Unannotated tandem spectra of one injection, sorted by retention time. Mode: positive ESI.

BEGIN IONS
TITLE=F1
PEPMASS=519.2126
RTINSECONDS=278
97.066 10
109.065 5
111.045 5
121.062 5
123.080 16
124.081 5
181.081 7
209.078 5
237.109 6
243.053 6
258.076 100
259.078 20
277.141 5
519.214 59
END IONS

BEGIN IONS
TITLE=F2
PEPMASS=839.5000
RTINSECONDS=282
99.044 1
123.040 2
123.077 1
137.056 2
195.102 1
239.085 1
295.150 1
351.181 1
365.188 1
423.112 1
437.214 1
441.222 1
493.279 1
839.500 100
END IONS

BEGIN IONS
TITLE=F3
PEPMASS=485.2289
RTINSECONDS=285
97.064 8
123.042 17
123.080 7
181.083 7
197.080 6
209.081 7
251.086 5
253.105 5
255.120 7
258.075 100
259.079 20
267.120 5
354.133 7
485.229 53
END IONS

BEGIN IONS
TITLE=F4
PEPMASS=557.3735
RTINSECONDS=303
123.042 10
137.058 14
139.075 10
181.085 14
195.098 12
197.077 9
239.082 7
251.128 9
253.105 9
255.121 7
267.119 9
283.112 8
555.276 6
557.374 100
END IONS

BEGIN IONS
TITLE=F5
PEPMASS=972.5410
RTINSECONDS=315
199.107 18
334.176 100
335.179 21
346.175 52
360.191 54
397.246 18
445.244 92
446.249 21
516.282 25
542.299 49
543.302 17
624.372 41
841.482 19
912.518 15
END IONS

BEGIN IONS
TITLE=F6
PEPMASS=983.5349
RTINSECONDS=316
334.176 73
346.176 83
360.193 29
445.245 100
446.249 30
538.266 65
539.265 36
624.367 25
774.451 41
775.448 22
841.481 27
897.447 78
898.452 40
936.545 23
END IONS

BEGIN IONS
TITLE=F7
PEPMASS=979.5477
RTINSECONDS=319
199.107 16
259.142 14
334.177 100
335.179 17
346.176 64
360.192 46
397.245 19
445.244 85
446.248 26
516.280 23
542.295 30
638.386 37
756.429 15
841.482 20
END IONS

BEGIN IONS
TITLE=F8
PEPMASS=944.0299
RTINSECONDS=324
199.107 14
277.155 100
278.158 18
318.181 9
346.175 29
360.193 22
397.241 10
445.245 65
446.253 16
542.298 15
587.320 8
624.370 24
625.381 8
841.482 12
END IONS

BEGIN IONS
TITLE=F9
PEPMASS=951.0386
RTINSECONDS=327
199.107 13
277.154 100
278.160 21
346.177 52
347.178 15
360.192 27
397.244 13
445.245 71
446.248 15
459.263 11
539.317 15
542.295 17
638.389 30
639.390 12
END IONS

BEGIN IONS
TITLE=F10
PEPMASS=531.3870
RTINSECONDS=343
97.065 5
99.045 4
123.041 15
123.080 8
137.057 4
165.051 5
181.079 5
193.082 5
195.099 6
209.080 5
251.124 6
255.121 8
267.116 5
531.388 100
END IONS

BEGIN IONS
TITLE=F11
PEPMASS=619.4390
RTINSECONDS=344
123.041 2
181.083 3
209.076 3
223.091 2
313.162 2
329.156 3
393.971 3
455.987 2
475.992 3
477.990 4
540.008 13
541.005 2
558.021 3
619.439 100
END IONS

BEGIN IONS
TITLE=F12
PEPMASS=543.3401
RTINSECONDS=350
123.041 7
137.057 6
179.106 5
181.085 14
195.099 7
197.078 6
209.078 10
223.094 12
267.121 8
407.241 100
408.245 23
487.280 7
541.290 6
543.341 86
END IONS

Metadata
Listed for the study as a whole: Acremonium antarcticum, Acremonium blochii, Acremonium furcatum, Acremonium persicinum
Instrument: impact HD
Study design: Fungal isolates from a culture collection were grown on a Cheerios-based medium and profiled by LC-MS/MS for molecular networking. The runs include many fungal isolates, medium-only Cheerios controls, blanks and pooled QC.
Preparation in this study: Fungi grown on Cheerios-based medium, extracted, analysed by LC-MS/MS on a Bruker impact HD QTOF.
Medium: Cheerios-based medium
Method: LC-MS/MS, Bruker impact HD
Study: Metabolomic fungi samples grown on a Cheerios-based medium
